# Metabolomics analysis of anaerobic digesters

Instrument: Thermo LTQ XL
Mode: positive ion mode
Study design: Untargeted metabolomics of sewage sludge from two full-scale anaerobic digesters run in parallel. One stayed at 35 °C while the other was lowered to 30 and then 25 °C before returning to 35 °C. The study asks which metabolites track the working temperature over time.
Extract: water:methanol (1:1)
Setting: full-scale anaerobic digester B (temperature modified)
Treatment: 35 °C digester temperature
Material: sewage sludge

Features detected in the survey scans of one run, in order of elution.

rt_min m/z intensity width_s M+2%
22.04 286.122 2.5e4 14 -
22.07 79.989 3.6e5 6 -
22.07 64.015 2.4e5 14 -
22.07 146.094 1.7e4 8 -
22.09 309.099 1.1e4 56 -
22.10 325.073 2.7e4 27 -
22.12 164.128 1.2e4 9 -
22.13 114.091 2.2e4 40 -
22.13 289.113 1.3e4 50 -
22.13 130.059 8.8e3 17 -
22.15 166.106 3.2e5 19 -
22.15 74.096 2.0e5 23 -
22.15 124.086 1.9e4 5 -
22.18 164.107 1.1e5 6 -
22.19 268.097 2.5e4 16 -
22.21 164.125 1.3e4 13 -
22.22 60.044 3.6e5 11 -
22.22 64.015 2.2e5 14 -
22.22 101.071 3.1e4 32 -
22.22 414.321 1.1e4 19 -
22.24 123.091 3.4e5 17 -
22.24 88.075 1.5e5 42 -
22.24 164.099 2.2e4 7 -
22.24 406.203 8.8e3 19 -
22.25 146.093 2.6e4 13 -
22.25 326.067 2.1e4 54 -
22.25 81.987 2.0e4 7 -
22.27 164.171 2.9e4 49 -
22.27 164.049 2.6e4 114 -
22.28 289.109 8.8e3 6 -
22.30 59.061 9.5e3 6 -
22.31 79.989 3.7e5 6 -
22.34 60.044 3.4e5 5 -
22.34 170.128 2.0e4 75 -
22.36 204.141 2.3e4 29 -
22.37 164.140 2.4e4 11 -
22.37 182.031 8.4e3 30 -
22.42 166.106 3.4e5 18 -
22.42 288.117 2.2e4 20 -
22.42 326.068 2.1e4 10 -
22.42 75.099 8.6e3 18 -
22.43 286.121 2.6e4 22 -
22.43 194.117 1.1e4 10 -
22.43 399.999 8.6e3 13 -
22.43 269.100 8.5e3 10 -
22.43 447.641 8.4e3 14 -
22.45 286.106 3.6e4 24 -
22.45 59.059 2.7e4 10 -
22.45 59.061 2.4e4 7 -
22.45 286.128 1.5e4 7 -
22.45 286.097 1.2e4 27 -
22.46 325.072 2.5e4 6 -
22.46 158.153 1.2e4 19 -
22.48 74.096 1.8e5 7 -
22.48 164.103 4.0e4 13 -
22.48 81.988 1.8e4 25 -
22.48 370.295 1.0e4 11 -
22.49 140.001 6.6e4 59 -
22.49 146.094 1.3e4 9 -
22.51 164.106 1.2e5 11 -
22.51 286.107 3.0e4 11 -
22.51 310.091 9.6e3 19 -
22.51 130.058 9.4e3 15 -
22.52 146.093 2.4e4 7 -
22.54 60.063 1.7e4 14 -
22.54 193.143 9.3e3 32 -
22.55 212.087 1.8e4 56 -
22.58 286.107 2.8e4 13 -
22.58 267.172 8.3e3 95 -
22.61 326.067 1.9e4 30 -
22.63 286.122 2.0e4 12 -
22.63 164.080 1.9e4 11 -
22.64 74.096 2.0e5 19 -
22.64 289.113 1.3e4 39 -
22.64 165.116 1.1e4 9 -
22.66 286.099 1.1e4 5 -
22.69 164.131 9.2e3 39 -
22.70 60.044 3.6e5 6 -
22.70 79.989 3.1e5 8 -
22.70 345.170 1.1e4 26 -
22.73 286.107 2.9e4 13 -
22.73 325.073 2.8e4 16 -
22.75 64.015 2.1e5 12 -
22.75 81.044 9.5e3 13 -
22.76 164.106 7.4e4 7 -
22.76 458.347 8.3e3 26 -
22.78 325.073 2.4e4 11 -
22.79 60.044 3.2e5 6 -
22.79 166.106 3.2e5 31 -
22.79 449.218 1.4e4 12 -
22.79 164.137 8.6e3 9 -
22.81 286.120 3.1e4 24 -
22.81 117.113 9.2e3 18 -
22.82 306.263 1.1e4 28 -
22.84 88.075 1.5e5 10 -
22.85 164.125 1.4e4 21 -
22.85 146.980 1.4e4 27 -
22.88 553.208 1.1e4 46 -
22.92 123.091 2.2e5 12 -
22.92 81.988 2.2e4 7 -
22.92 164.100 2.0e4 8 -
22.93 358.368 1.4e4 41 -
22.95 164.107 1.4e5 4 -
22.95 286.107 3.5e4 15 -
22.95 286.122 3.2e4 13 -
22.95 95.060 8.8e3 18 -
22.95 384.082 8.5e3 10 -
22.98 60.044 3.3e5 13 -
22.99 64.015 2.1e5 13 -
22.99 114.091 2.0e4 43 -
23.01 382.028 9.6e3 40 -
23.02 60.044 3.4e5 5 -
23.04 164.106 9.9e4 10 -
23.04 164.121 1.9e4 20 -
23.05 79.989 3.7e5 28 -
23.05 123.091 1.9e5 6 -
23.05 268.103 2.2e4 41 -
23.05 146.093 2.2e4 11 -
23.05 59.059 1.7e4 5 -
23.05 288.119 1.4e4 5 -
23.05 83.060 1.2e4 19 -
23.07 60.044 3.3e5 8 -
23.07 64.015 2.0e5 6 -
23.08 164.133 8.2e3 6 -
23.10 164.135 9.7e3 19 -
23.10 214.083 8.6e3 26 -
23.11 112.895 1.6e4 11 -
23.13 164.079 2.4e4 16 -
23.13 286.106 2.1e4 31 -
23.13 164.098 1.8e4 11 -
23.13 286.128 1.1e4 25 -
23.13 286.130 1.0e4 15 -
23.14 326.068 1.8e4 38 -
23.14 158.154 9.0e3 26 -
23.16 64.015 2.1e5 8 -
23.17 74.096 2.1e5 45 -
23.17 325.073 2.3e4 15 -
23.17 286.098 1.1e4 16 -
23.19 123.091 2.1e5 8 -
23.19 268.098 2.1e4 13 -
23.19 289.113 1.1e4 43 -
23.20 146.095 9.7e3 15 -
23.20 164.087 8.9e3 22 -
23.22 325.072 2.2e4 9 -
23.22 222.151 8.9e3 30 -
23.22 224.128 8.7e3 55 -
23.23 60.044 3.5e5 10 -
23.23 164.140 1.7e4 9 -
23.25 164.081 1.1e4 7 -
23.26 79.989 3.2e5 5 -
23.26 81.988 1.5e4 11 -
23.26 146.100 1.0e4 8 -
23.31 164.127 1.1e4 15 -
23.31 124.095 9.4e3 5 -
23.31 345.170 9.4e3 20 -
23.32 81.988 1.6e4 16 -
23.32 212.086 1.5e4 30 -
23.32 59.059 1.4e4 8 -
23.34 164.049 2.2e4 62 -
23.34 104.107 8.8e3 35 -
23.37 114.091 2.0e4 19 -
23.37 166.116 1.4e4 12 -
23.38 60.063 1.6e4 32 -
23.40 130.159 3.4e5 5 -
23.40 268.098 3.0e4 5 -
23.40 326.066 1.8e4 24 -
23.40 199.039 1.2e4 35 -
23.40 286.099 8.9e3 11 -
23.41 166.106 2.7e5 62 -
23.43 164.090 1.1e4 41 -
23.43 164.129 1.0e4 36 -
23.43 195.122 9.2e3 26 -
23.43 104.992 8.8e3 8 -
23.44 79.989 3.2e5 3 -
23.44 64.015 2.0e5 8 -
23.44 288.117 1.3e4 16 -
23.44 194.117 8.5e3 6 -
23.46 60.044 3.4e5 14 -
23.46 123.091 1.9e5 20 -
23.46 176.139 2.4e4 34 -
23.46 114.091 1.5e4 5 -
23.46 183.047 9.2e3 15 -
23.47 146.093 2.3e4 5 -
23.47 286.107 2.1e4 16 -
23.50 88.075 2.0e5 55 -
23.52 458.347 1.2e4 15 -
23.53 64.015 1.9e5 12 -
23.53 164.140 1.1e4 6 -
23.55 268.103 1.6e4 16 -
23.56 59.061 1.5e4 7 -
23.58 286.122 1.9e4 10 -
23.60 60.044 3.1e5 5 -
23.60 164.117 4.4e4 5 -
23.60 286.128 8.5e3 11 -
23.61 178.125 2.4e4 8 -
23.61 164.100 2.2e4 11 -
23.63 345.170 1.0e4 23 -
23.64 382.028 1.3e4 35 -
23.66 60.044 3.2e5 9 -
23.67 164.093 1.1e4 17 -
23.73 64.015 1.8e5 9 -
23.73 164.079 1.7e4 15 -
23.75 164.106 8.6e4 10 -
23.75 164.103 4.4e4 9 -
23.75 164.116 3.7e4 28 -
23.75 164.140 1.8e4 12 -
23.75 288.117 1.5e4 12 -
23.75 286.103 1.2e4 15 -
23.76 165.109 3.7e5 12 -
23.76 117.113 1.5e4 9 -
23.78 358.367 8.6e3 55 -
23.79 123.091 1.6e5 23 -
23.79 146.093 2.1e4 8 -
23.79 325.073 2.1e4 15 -
23.79 164.140 1.9e4 10 -
23.82 286.106 2.0e4 22 -
23.84 326.068 1.8e4 26 -
23.85 268.098 1.9e4 6 -
23.85 120.966 9.9e3 12 -
23.87 64.015 1.9e5 5 -
23.87 74.096 1.5e5 5 -
23.90 130.159 3.7e5 8 -
23.90 286.108 2.4e4 9 -
23.90 59.059 1.9e4 5 -
23.90 114.091 1.9e4 7 -
23.90 81.988 1.1e4 9 -
23.92 60.044 3.4e5 12 -
23.92 164.124 9.5e3 21 -
23.92 83.060 8.8e3 7 -
23.92 96.921 8.5e3 41 -
23.93 286.105 2.0e4 12 -
23.93 286.124 8.3e3 11 -
23.95 288.117 1.4e4 16 -
23.96 165.109 3.4e5 5 -
23.96 164.171 1.7e4 48 -
23.96 164.140 1.4e4 5 -
23.98 74.096 1.5e5 7 -
23.99 325.072 2.1e4 10 -
24.01 346.163 9.2e3 16 -
24.04 60.044 3.3e5 6 -
24.05 88.075 2.2e5 16 -
24.07 118.086 8.4e4 85 -
24.08 165.109 3.2e5 22 -
24.08 64.015 1.8e5 7 -
24.08 164.106 6.7e4 7 -
24.11 118.086 7.4e4 19 -
24.13 325.072 1.5e4 10 -
24.14 60.044 2.9e5 8 -
24.14 146.094 1.4e4 11 -
24.16 344.167 9.8e4 86 -
24.16 610.178 8.3e3 13 -
24.19 242.088 1.2e4 6 -
24.19 286.128 9.0e3 33 -
24.19 286.098 8.4e3 14 -
24.20 286.122 1.3e4 7 -
24.24 88.075 2.3e5 14 -
24.28 74.096 1.7e5 19 -
24.28 123.091 1.2e5 26 -
24.30 60.044 3.1e5 21 -
24.30 64.015 2.0e5 21 -
24.30 104.992 9.7e3 21 -
24.33 288.117 1.6e4 40 -
24.33 81.988 1.4e4 17 -
24.36 79.989 2.6e5 6 -
24.37 88.075 2.4e5 11 -
24.39 286.106 1.8e4 28 -
24.39 112.896 1.1e4 5 -
24.40 326.068 1.4e4 37 -
24.45 164.140 1.2e4 7 -
24.46 120.966 9.7e3 22 -
24.46 268.098 9.0e3 6 -
24.48 325.069 1.4e4 5 -
24.50 146.094 8.6e3 7 -
24.51 286.107 2.0e4 13 -
24.53 130.159 3.2e5 6 -
24.54 74.096 1.5e5 9 -
24.54 164.116 2.8e4 17 -
24.54 81.987 1.2e4 9 -
24.57 88.075 2.4e5 6 -
24.57 309.098 1.1e4 6 -
24.62 164.113 5.5e4 22 -
24.62 146.093 1.6e4 9 -
24.65 123.091 6.9e4 20 -
24.65 81.987 1.2e4 6 -
24.67 79.989 3.2e5 21 -
24.67 325.073 2.0e4 31 -
24.68 60.044 2.6e5 10 -
24.68 155.087 8.4e3 6 -
24.70 81.987 1.3e4 4 -
24.73 164.106 3.6e4 9 -
24.74 120.966 1.8e4 6 -
24.74 345.170 9.0e3 18 -
24.76 64.015 2.3e5 8 -
24.77 60.044 2.5e5 12 -
24.79 83.060 1.1e4 4 -
24.80 88.075 3.0e5 13 -
24.80 286.122 1.4e4 41 -
24.82 414.321 1.4e4 13 -
24.85 79.989 3.3e5 4 -
24.85 96.921 9.5e3 6 -
24.90 64.015 3.0e5 10 -
24.93 60.044 2.2e5 4 -
